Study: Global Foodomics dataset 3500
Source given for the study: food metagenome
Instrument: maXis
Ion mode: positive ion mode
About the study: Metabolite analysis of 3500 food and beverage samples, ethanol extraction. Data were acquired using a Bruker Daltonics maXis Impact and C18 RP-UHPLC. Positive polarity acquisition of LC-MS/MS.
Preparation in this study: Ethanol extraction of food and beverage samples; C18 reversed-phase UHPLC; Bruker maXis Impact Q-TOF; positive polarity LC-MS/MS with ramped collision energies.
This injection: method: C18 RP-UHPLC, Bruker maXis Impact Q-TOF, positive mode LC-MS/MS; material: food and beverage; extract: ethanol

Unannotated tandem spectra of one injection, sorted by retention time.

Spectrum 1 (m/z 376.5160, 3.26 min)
{(172.0887, 19); (173.0923, 3); (198.0666, 6); (200.0827, 7); (216.0772, 10); (217.0783, 3); (243.0885, 100); (244.0920, 15); (315.1237, 3); (359.1386, 6)}

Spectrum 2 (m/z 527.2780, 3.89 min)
{(267.1747, 17); (283.1699, 20); (285.1852, 100); (286.1898, 34); (311.1996, 16); (337.2162, 23); (393.2792, 64); (394.2825, 21); (411.2915, 41); (412.2944, 18)}

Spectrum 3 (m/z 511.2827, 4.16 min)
{(247.1702, 13); (267.1766, 11); (285.1856, 100); (286.1905, 33); (287.1999, 30); (315.2324, 12); (395.2957, 71); (396.2993, 21); (413.3058, 51); (414.3105, 15)}

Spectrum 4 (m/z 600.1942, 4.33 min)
{(157.0257, 13); (214.0490, 71); (215.0530, 13); (216.0637, 40); (218.0813, 12); (348.0824, 11); (407.1217, 15); (408.1288, 9); (409.1389, 24); (600.1938, 100)}

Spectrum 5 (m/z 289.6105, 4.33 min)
{(122.0592, 10); (123.0440, 18); (133.0284, 7); (136.0537, 20); (150.0565, 36); (151.0640, 100); (152.0685, 22); (192.0666, 49); (193.0748, 19); (268.0733, 9)}

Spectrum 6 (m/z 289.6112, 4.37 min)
{(123.0452, 12); (135.0444, 10); (136.0513, 19); (150.0554, 22); (151.0630, 100); (152.0681, 15); (192.0655, 33); (193.0727, 12); (223.0746, 8); (268.0754, 11)}

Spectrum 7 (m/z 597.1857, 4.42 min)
{(150.0547, 22); (157.0274, 67); (192.0660, 42); (214.0476, 83); (216.0632, 100); (328.1209, 19); (348.0849, 17); (407.1232, 45); (408.1279, 21); (409.1405, 28)}

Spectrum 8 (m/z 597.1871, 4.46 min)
{(150.0544, 16); (157.0254, 15); (192.0666, 32); (193.0733, 28); (194.0807, 14); (214.0482, 100); (216.0636, 60); (328.1176, 15); (407.1228, 46); (409.1371, 14)}

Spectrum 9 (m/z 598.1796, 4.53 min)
{(157.0275, 7); (184.0733, 9); (193.0719, 5); (214.0488, 100); (215.0552, 7); (216.0611, 14); (407.1209, 21); (408.1261, 6); (409.1419, 5); (598.1777, 56)}

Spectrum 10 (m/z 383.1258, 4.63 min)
{(123.0442, 9); (150.0553, 17); (151.0638, 29); (152.0693, 18); (162.0552, 34); (190.0511, 16); (191.0575, 58); (192.0659, 100); (193.0730, 20); (383.1222, 13)}

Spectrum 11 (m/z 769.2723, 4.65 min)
{(150.0556, 24); (192.0661, 100); (193.0739, 51); (194.0805, 17); (206.0822, 45); (312.0865, 30); (326.1022, 23); (343.1292, 17); (383.1230, 23); (385.1404, 40)}

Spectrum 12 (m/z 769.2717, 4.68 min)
{(150.0553, 21); (192.0661, 100); (193.0732, 54); (206.0820, 46); (312.0878, 28); (325.0945, 18); (326.1023, 21); (343.1310, 22); (383.1238, 29); (385.1402, 36)}

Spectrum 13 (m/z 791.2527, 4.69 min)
{(193.0758, 6); (214.0479, 55); (216.0638, 14); (405.1111, 5); (407.1225, 23); (408.1251, 6); (409.1316, 7); (598.1817, 26); (599.1859, 7); (791.2518, 100)}

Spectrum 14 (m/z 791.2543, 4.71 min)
{(192.0625, 6); (193.0765, 4); (214.0479, 52); (216.0599, 4); (405.1087, 12); (407.1238, 20); (409.1408, 7); (598.1767, 20); (599.1833, 7); (791.2508, 100)}

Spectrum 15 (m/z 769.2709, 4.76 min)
{(150.0557, 27); (151.0395, 17); (192.0664, 100); (193.0733, 57); (206.0821, 21); (325.0949, 17); (326.1024, 28); (383.1245, 38); (384.1292, 16); (385.1399, 25)}

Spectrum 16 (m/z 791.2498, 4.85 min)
{(214.0480, 73); (215.0540, 14); (216.0630, 10); (405.1068, 16); (406.1122, 11); (407.1230, 20); (598.1779, 37); (599.1819, 19); (789.2379, 77); (791.2537, 100)}

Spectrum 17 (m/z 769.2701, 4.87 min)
{(150.0558, 51); (151.0616, 13); (192.0665, 100); (193.0731, 44); (312.0876, 15); (324.0871, 12); (325.0934, 13); (326.1019, 16); (383.1247, 24); (385.1381, 13)}

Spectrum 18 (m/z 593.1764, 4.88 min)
{(150.0549, 58); (151.0391, 17); (151.0623, 53); (152.0710, 30); (192.0660, 49); (193.0737, 100); (194.0786, 22); (204.0672, 11); (325.0942, 22); (326.1023, 7)}

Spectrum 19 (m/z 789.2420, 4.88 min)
{(136.0766, 14); (192.0676, 14); (214.0486, 81); (215.0522, 11); (405.1078, 35); (407.1262, 18); (596.1653, 9); (598.1818, 32); (599.1816, 18); (789.2369, 100)}

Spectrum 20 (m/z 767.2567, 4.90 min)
{(150.0559, 60); (151.0401, 12); (151.0615, 13); (192.0663, 100); (193.0732, 43); (324.0875, 16); (325.0942, 14); (326.1030, 15); (383.1244, 22); (385.1407, 10)}

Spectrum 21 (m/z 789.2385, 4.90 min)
{(136.0776, 6); (192.0647, 7); (214.0488, 73); (405.1056, 16); (406.1113, 6); (407.1208, 13); (596.1705, 9); (598.1787, 38); (599.1820, 15); (789.2365, 100)}

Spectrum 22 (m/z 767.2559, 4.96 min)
{(150.0557, 60); (151.0387, 11); (151.0617, 9); (192.0664, 100); (193.0733, 40); (324.0877, 18); (325.0938, 14); (326.1006, 12); (383.1242, 15); (384.1295, 9)}

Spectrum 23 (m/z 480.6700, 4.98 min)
{(123.0454, 23); (150.0547, 50); (151.0410, 26); (151.0635, 76); (152.0695, 40); (192.0666, 54); (193.0737, 100); (194.0802, 17); (268.0718, 16); (325.0907, 15)}

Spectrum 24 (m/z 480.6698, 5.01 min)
{(123.0440, 14); (150.0558, 41); (151.0638, 100); (152.0684, 30); (192.0669, 39); (193.0740, 58); (194.0787, 14); (268.0747, 17); (269.0799, 9); (312.0904, 10)}

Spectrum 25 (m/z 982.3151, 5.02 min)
{(214.0462, 21); (407.1241, 14); (596.1663, 21); (597.1603, 9); (598.1777, 20); (599.1888, 8); (789.2389, 9); (790.2449, 7); (980.2915, 12); (982.3132, 100)}

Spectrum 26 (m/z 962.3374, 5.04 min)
{(192.0659, 100); (193.0732, 44); (326.1021, 16); (383.1250, 46); (384.1300, 25); (385.1396, 25); (415.1507, 16); (574.1806, 16); (576.1975, 27); (769.2698, 16)}

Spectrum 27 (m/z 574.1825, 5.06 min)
{(150.0550, 59); (151.0399, 30); (151.0633, 62); (190.0515, 25); (192.0660, 94); (193.0733, 100); (194.0795, 18); (312.0858, 25); (324.0872, 17); (325.0956, 17)}

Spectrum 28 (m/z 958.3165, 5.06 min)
{(150.0561, 16); (192.0660, 100); (193.0734, 36); (325.0938, 16); (326.1028, 16); (383.1253, 43); (384.1303, 22); (385.1404, 23); (576.1962, 24); (578.2126, 14)}

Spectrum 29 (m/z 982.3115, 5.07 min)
{(192.0646, 11); (214.0473, 31); (407.1209, 15); (596.1622, 39); (597.1674, 21); (598.1810, 22); (789.2343, 22); (790.2419, 15); (980.2924, 43); (982.3159, 100)}

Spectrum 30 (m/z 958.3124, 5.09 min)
{(150.0549, 20); (192.0660, 100); (193.0725, 44); (324.0870, 17); (326.1028, 20); (383.1250, 42); (384.1320, 16); (385.1384, 22); (574.1824, 17); (576.1981, 28)}

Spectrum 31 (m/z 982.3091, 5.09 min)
{(214.0486, 41); (405.1048, 12); (407.1199, 12); (596.1603, 31); (597.1681, 18); (598.1792, 32); (599.1808, 16); (789.2316, 20); (980.2927, 56); (982.3079, 100)}

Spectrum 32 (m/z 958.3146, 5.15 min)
{(150.0561, 24); (192.0664, 100); (193.0723, 36); (324.0871, 20); (325.0954, 17); (383.1256, 35); (384.1329, 15); (385.1392, 15); (574.1819, 15); (576.1973, 19)}

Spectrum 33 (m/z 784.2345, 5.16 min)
{(150.0539, 44); (151.0412, 14); (151.0659, 19); (152.0694, 9); (192.0666, 100); (193.0722, 75); (194.0772, 11); (312.0887, 15); (325.0952, 16); (383.1261, 27)}

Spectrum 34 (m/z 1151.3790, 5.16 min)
{(192.0660, 100); (193.0725, 37); (383.1238, 47); (384.1310, 34); (385.1412, 33); (574.1819, 22); (576.1981, 46); (578.2112, 21); (767.2568, 34); (960.3223, 24)}

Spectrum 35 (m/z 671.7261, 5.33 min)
{(150.0560, 66); (151.0438, 16); (151.0630, 39); (152.0707, 24); (192.0663, 100); (193.0734, 89); (194.0809, 31); (312.0888, 19); (325.0942, 25); (383.1249, 23)}

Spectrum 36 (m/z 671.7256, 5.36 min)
{(150.0562, 63); (151.0392, 23); (151.0623, 59); (152.0705, 34); (192.0663, 88); (193.0734, 100); (194.0789, 23); (312.0890, 21); (325.0938, 26); (383.1259, 31)}

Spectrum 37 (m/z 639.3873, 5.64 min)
{(184.0710, 3); (329.1683, 3); (331.1897, 100); (332.1892, 16); (333.2008, 7); (335.2213, 11); (336.2212, 3)}

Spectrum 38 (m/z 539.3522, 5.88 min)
{(104.1077, 13); (124.9998, 5); (184.0738, 100); (185.0774, 7); (258.1102, 3); (520.3405, 22); (521.3434, 5); (539.3497, 3)}

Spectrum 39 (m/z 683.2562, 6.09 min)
{(176.9919, 17); (195.0044, 13); (256.9595, 17); (269.0413, 16); (330.9973, 18); (335.2592, 34); (349.0054, 67); (437.2021, 12); (529.2536, 16); (683.2564, 100)}

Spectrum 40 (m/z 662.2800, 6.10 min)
{(98.9859, 3); (155.0114, 27); (211.0379, 4); (229.0476, 9); (234.9788, 5); (247.0562, 4); (309.0099, 3); (335.2589, 100); (336.2625, 20); (337.2639, 4)}

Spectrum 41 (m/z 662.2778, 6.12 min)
{(155.0107, 30); (173.0211, 7); (211.0388, 6); (229.0473, 9); (234.9757, 7); (247.0584, 6); (291.0031, 5); (309.0141, 4); (335.2592, 100); (336.2624, 22)}

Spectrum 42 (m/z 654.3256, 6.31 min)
{(186.0725, 3); (204.0862, 4); (222.0973, 100); (223.1024, 10); (335.2596, 14); (336.2626, 3); (337.2375, 3)}

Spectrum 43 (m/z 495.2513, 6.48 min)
{(125.0004, 5); (184.0739, 100); (185.0765, 5); (195.0037, 7); (306.2809, 6); (335.2575, 9); (453.1711, 4); (455.2172, 23); (471.1815, 14); (472.1864, 4)}

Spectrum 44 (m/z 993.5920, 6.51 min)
{(104.1077, 8); (184.0742, 14); (500.3122, 3); (518.3246, 100); (519.3271, 25); (520.3288, 4)}

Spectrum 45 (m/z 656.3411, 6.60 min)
{(186.0780, 2); (204.0875, 5); (222.0979, 100); (223.1018, 11); (224.1013, 3); (337.2755, 17); (338.2796, 5)}

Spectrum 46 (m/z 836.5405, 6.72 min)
{(146.9825, 16); (337.2753, 8); (359.2552, 2); (483.2493, 50); (484.2522, 12); (542.3225, 100); (543.3252, 30); (544.3281, 5)}

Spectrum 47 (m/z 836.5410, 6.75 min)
{(86.0966, 3); (146.9827, 19); (184.0759, 5); (337.2738, 11); (483.2490, 42); (484.2519, 11); (540.3074, 3); (542.3220, 100); (543.3273, 26); (544.3279, 5)}

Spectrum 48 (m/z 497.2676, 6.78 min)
{(184.0729, 13); (195.0041, 13); (337.2075, 6); (337.2751, 28); (439.2239, 8); (455.1888, 8); (457.2323, 100); (458.2331, 10); (473.1986, 61); (474.2018, 17)}

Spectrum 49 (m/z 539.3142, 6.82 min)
{(86.0972, 5); (104.1077, 29); (146.9819, 20); (337.2747, 16); (473.1952, 5); (483.2494, 100); (484.2526, 15); (502.3315, 5); (509.7773, 2); (539.3158, 4)}

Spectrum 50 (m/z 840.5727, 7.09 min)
{(146.9822, 17); (339.2914, 11); (340.2954, 2); (485.2645, 48); (486.2684, 13); (544.3379, 100); (545.3406, 29); (546.3442, 5)}

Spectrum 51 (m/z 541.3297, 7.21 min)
{(86.0981, 5); (104.1072, 31); (146.9818, 18); (184.0743, 4); (339.2901, 18); (340.2941, 4); (441.2334, 3); (485.2651, 100); (486.2685, 19); (504.3420, 4)}

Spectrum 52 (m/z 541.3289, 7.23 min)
{(104.1073, 35); (146.9822, 32); (184.0729, 5); (339.2901, 25); (340.2980, 4); (441.2338, 5); (473.1899, 4); (483.2638, 4); (485.2615, 100); (486.2676, 20)}

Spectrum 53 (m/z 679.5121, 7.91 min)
{(184.0748, 12); (351.2517, 100); (352.2555, 20); (353.2630, 2)}

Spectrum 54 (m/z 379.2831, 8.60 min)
{(121.0654, 27); (122.0674, 9); (138.0909, 4); (149.0145, 2); (339.2242, 6); (340.2254, 2); (357.2274, 3); (379.2826, 100)}

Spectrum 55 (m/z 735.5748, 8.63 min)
{(184.0739, 71); (185.0774, 5); (378.3001, 3); (379.2828, 100); (380.2856, 24); (381.2877, 2); (599.5033, 4); (732.5536, 4); (733.5562, 3)}

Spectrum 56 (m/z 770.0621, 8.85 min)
{(146.9811, 10); (184.0738, 100); (185.0775, 5); (575.5070, 4); (597.4868, 8); (598.4902, 3); (599.5096, 3); (721.4811, 8); (758.5712, 7); (759.5782, 3)}

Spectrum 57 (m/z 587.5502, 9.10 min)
{(184.0741, 5); (341.3058, 2); (478.3323, 10); (479.3344, 2); (502.3285, 4); (558.0104, 2); (587.5476, 100)}

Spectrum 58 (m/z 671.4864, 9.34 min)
{(184.0746, 2); (236.2406, 1); (319.2259, 3); (375.2479, 2); (530.5338, 3); (531.5316, 1); (548.5422, 3); (668.4598, 4); (669.4619, 2); (671.4852, 100)}

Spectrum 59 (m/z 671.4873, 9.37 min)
{(184.0735, 7); (234.2231, 2); (236.2380, 4); (530.5272, 5); (531.5340, 3); (548.5363, 5); (549.5442, 5); (668.4610, 2); (669.4713, 8); (671.4865, 100)}

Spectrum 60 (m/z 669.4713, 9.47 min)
{(234.2211, 2); (317.2094, 4); (318.2762, 2); (373.2334, 1); (548.5457, 1); (666.4985, 1); (666.5940, 2); (667.4559, 11); (667.5969, 1); (669.4697, 100)}

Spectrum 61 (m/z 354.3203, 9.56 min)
{(86.0973, 7); (99.0626, 6); (117.0773, 5); (124.9989, 21); (184.0750, 100); (208.2078, 42); (209.2108, 7); (236.2397, 25); (312.3220, 5)}

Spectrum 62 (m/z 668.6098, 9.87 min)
{(184.0737, 9); (208.2078, 5); (236.2361, 4); (318.2806, 22); (319.2855, 8); (320.2963, 37); (321.2995, 6); (331.1911, 5); (334.3134, 4); (668.6091, 100)}

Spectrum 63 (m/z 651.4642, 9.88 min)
{(184.0741, 100); (185.0764, 7); (317.2097, 7); (648.4865, 4); (649.5100, 3); (651.4588, 72)}

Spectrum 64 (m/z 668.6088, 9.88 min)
{(184.0754, 12); (208.2039, 8); (236.2349, 6); (311.2986, 5); (318.2799, 29); (319.2886, 3); (320.2959, 27); (321.2963, 7); (408.3990, 3); (668.6104, 100)}

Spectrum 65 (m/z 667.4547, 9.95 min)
{(318.2795, 62); (319.2816, 11); (320.2932, 58); (329.1722, 11); (332.2949, 8); (339.2861, 14); (667.4566, 100)}

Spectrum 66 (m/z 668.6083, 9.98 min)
{(184.0742, 14); (318.2812, 37); (319.2894, 8); (320.2968, 45); (321.3038, 12); (335.2213, 10); (339.2910, 6); (668.6092, 100)}

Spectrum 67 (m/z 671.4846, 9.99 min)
{(184.0732, 31); (318.2799, 19); (319.2780, 7); (320.2940, 28); (393.2608, 7); (668.4557, 12); (668.6118, 63); (669.4735, 11); (669.6133, 24); (671.4853, 100)}

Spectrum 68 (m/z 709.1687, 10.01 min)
{(184.0737, 28); (185.0774, 6); (186.0822, 3); (357.0649, 5); (571.4719, 15); (572.4737, 4); (651.4592, 5); (706.5352, 5); (707.1681, 100); (709.1655, 49)}

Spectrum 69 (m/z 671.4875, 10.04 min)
{(184.0724, 10); (318.2815, 6); (320.2935, 6); (321.2992, 3); (335.2131, 3); (548.5435, 3); (668.6106, 17); (669.4686, 6); (669.6137, 13); (671.4857, 100)}

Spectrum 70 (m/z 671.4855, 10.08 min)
{(184.0741, 29); (318.2793, 10); (320.2930, 13); (333.2033, 6); (335.2186, 6); (668.4706, 6); (668.6062, 33); (669.4732, 26); (669.6144, 24); (671.4852, 100)}

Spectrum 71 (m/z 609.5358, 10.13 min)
{(72.0820, 7); (259.2059, 4); (261.2233, 4); (313.2696, 5); (331.3116, 4); (332.2954, 98); (333.2983, 25); (349.3224, 100); (350.3256, 18); (609.5413, 13)}

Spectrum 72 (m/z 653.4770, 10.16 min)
{(184.0739, 2); (259.2027, 1); (283.2665, 1); (317.2077, 4); (318.2173, 2); (373.2365, 3); (374.2355, 1); (650.5959, 2); (651.4572, 6); (653.4759, 100)}

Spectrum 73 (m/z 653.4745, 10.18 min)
{(184.0748, 4); (282.2832, 2); (317.2073, 9); (318.2136, 2); (318.2909, 2); (337.2721, 3); (373.2356, 7); (374.2403, 3); (651.4611, 38); (653.4749, 100)}

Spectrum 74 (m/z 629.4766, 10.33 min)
{(627.4668, 9); (629.4769, 100)}

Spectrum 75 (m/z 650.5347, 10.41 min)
{(119.0854, 29); (184.0719, 34); (261.2202, 32); (319.2201, 40); (335.2578, 74); (337.2738, 100); (339.2902, 44); (375.2567, 29); (597.4894, 38); (647.4832, 52)}

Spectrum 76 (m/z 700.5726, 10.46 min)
{(184.0735, 100); (185.0790, 5); (208.2071, 14); (236.2377, 26); (237.2387, 4); (254.2484, 4); (337.2751, 4); (514.4578, 5); (520.5037, 4); (521.5119, 3)}

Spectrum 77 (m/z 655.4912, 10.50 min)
{(317.2097, 12); (318.2126, 4); (337.2769, 1); (339.2925, 2); (373.2358, 6); (374.2408, 3); (653.4754, 60); (655.4894, 100)}

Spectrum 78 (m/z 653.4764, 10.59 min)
{(184.0720, 2); (317.2093, 30); (318.2145, 5); (337.2726, 3); (339.2936, 3); (373.2349, 5); (651.5176, 3); (653.4756, 100)}

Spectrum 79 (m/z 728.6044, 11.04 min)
{(184.0750, 78); (208.2088, 9); (224.2372, 15); (236.2373, 100); (237.2412, 12); (254.2509, 21); (337.2740, 43); (338.2799, 11); (548.5409, 19); (710.5924, 12)}

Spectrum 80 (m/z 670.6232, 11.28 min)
{(184.0750, 13); (283.2656, 5); (311.2949, 6); (312.2967, 7); (318.2798, 19); (320.2935, 27); (321.3001, 10); (322.3076, 13); (670.6248, 100)}

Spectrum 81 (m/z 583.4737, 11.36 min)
{(282.2806, 5); (306.2805, 100); (307.2783, 10); (308.2932, 3); (324.2897, 20); (325.2891, 3); (581.2659, 3); (581.4697, 3); (583.4695, 38)}

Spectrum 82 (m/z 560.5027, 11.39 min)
{(243.2112, 2); (261.2229, 2); (282.2779, 6); (304.2644, 42); (305.2675, 11); (322.2762, 5); (557.4524, 2); (558.4551, 2); (560.5021, 100)}

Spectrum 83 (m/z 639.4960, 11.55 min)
{(283.2641, 4); (639.4960, 100)}

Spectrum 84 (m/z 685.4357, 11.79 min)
{(685.4360, 100)}

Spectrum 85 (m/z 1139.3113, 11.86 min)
{(263.2404, 3); (307.2656, 5); (309.2790, 20); (1136.8210, 4); (1139.3068, 100)}

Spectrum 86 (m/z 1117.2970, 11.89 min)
{(307.2648, 4); (309.2791, 17); (310.2865, 3); (1113.3027, 5); (1113.8044, 5); (1114.2942, 4); (1114.8169, 4); (1115.3086, 3); (1117.2949, 100)}

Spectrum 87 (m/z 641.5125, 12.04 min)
{(639.5749, 8); (641.5119, 100)}

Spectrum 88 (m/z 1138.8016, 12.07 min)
{(307.2623, 8); (309.2770, 18); (1136.8278, 5); (1138.8075, 100)}

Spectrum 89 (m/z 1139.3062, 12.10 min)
{(309.2772, 18); (1137.3110, 4); (1139.3081, 100)}

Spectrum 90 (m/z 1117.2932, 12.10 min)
{(307.2725, 3); (309.2784, 19); (1113.7927, 6); (1114.2981, 5); (1114.8052, 3); (1115.3037, 3); (1117.2949, 100)}

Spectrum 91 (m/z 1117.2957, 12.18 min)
{(265.2567, 2); (307.2617, 3); (309.2781, 10); (310.2827, 4); (1113.3053, 5); (1113.7993, 4); (1114.3127, 3); (1114.7551, 2); (1115.7766, 2); (1117.2936, 100)}

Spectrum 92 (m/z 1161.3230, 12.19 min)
{(307.2622, 3); (309.2782, 9); (310.2790, 2); (1158.8389, 3); (1161.3207, 100)}

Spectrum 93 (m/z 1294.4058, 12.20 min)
{(109.1003, 1); (135.1178, 1); (309.2788, 31); (310.2824, 5); (311.2794, 1); (1290.4026, 1); (1291.4155, 2); (1291.9308, 2); (1292.4275, 3); (1294.4073, 100)}

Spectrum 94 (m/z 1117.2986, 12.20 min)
{(265.2531, 2); (307.2655, 3); (309.2809, 9); (310.2841, 3); (1112.7837, 2); (1113.8021, 3); (1114.2983, 2); (1114.8130, 3); (1117.2936, 100)}

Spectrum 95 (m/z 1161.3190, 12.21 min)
{(307.2616, 3); (309.2803, 10); (310.2787, 3); (1158.8103, 3); (1161.3191, 100)}

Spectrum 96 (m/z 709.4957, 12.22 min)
{(641.5123, 100); (642.5156, 37); (643.5193, 14); (644.5249, 3)}

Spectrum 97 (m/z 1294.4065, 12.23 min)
{(265.2531, 2); (309.2792, 29); (310.2830, 7); (311.2943, 1); (613.4207, 1); (1290.3948, 1); (1291.4354, 2); (1291.9128, 3); (1292.4276, 2); (1294.4064, 100)}

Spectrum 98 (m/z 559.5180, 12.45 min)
{(282.2797, 6); (559.5175, 100)}

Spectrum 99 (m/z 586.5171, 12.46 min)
{(308.2923, 3); (586.5167, 100)}

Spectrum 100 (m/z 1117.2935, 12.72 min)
{(309.2782, 8); (1113.7788, 3); (1114.2871, 3); (1114.7997, 3); (1115.3070, 3); (1117.2925, 100)}

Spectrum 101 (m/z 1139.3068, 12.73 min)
{(307.2682, 3); (309.2797, 14); (1136.8000, 2); (1139.3085, 100)}

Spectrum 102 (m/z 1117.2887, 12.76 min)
{(307.2633, 4); (309.2833, 9); (310.2794, 4); (1114.8346, 4); (1117.2928, 100)}

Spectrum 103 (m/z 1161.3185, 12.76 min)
{(309.2816, 12); (1158.8303, 4); (1161.3129, 100)}

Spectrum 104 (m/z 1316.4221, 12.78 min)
{(265.2567, 2); (309.2803, 27); (310.2891, 3); (1316.4159, 100)}

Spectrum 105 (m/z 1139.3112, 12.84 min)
{(309.2788, 13); (1136.3223, 3); (1139.3073, 100)}

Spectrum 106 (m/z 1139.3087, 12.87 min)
{(307.2599, 2); (309.2787, 6); (1136.3301, 3); (1136.7859, 2); (1137.7999, 2); (1139.3058, 100)}

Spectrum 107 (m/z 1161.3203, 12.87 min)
{(307.2627, 3); (309.2801, 13); (1158.8311, 3); (1159.3373, 2); (1161.3179, 100)}

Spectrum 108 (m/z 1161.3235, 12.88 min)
{(307.2623, 4); (309.2801, 8); (310.2800, 3); (1158.3425, 3); (1158.8203, 2); (1161.3206, 100)}

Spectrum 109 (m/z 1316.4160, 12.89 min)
{(265.2573, 2); (309.2796, 26); (310.2810, 5); (745.4964, 2); (1313.9325, 2); (1314.4496, 2); (1316.4213, 100)}

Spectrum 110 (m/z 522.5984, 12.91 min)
{(270.2806, 4); (283.2638, 7); (298.3475, 3); (381.3306, 5); (522.5953, 100)}
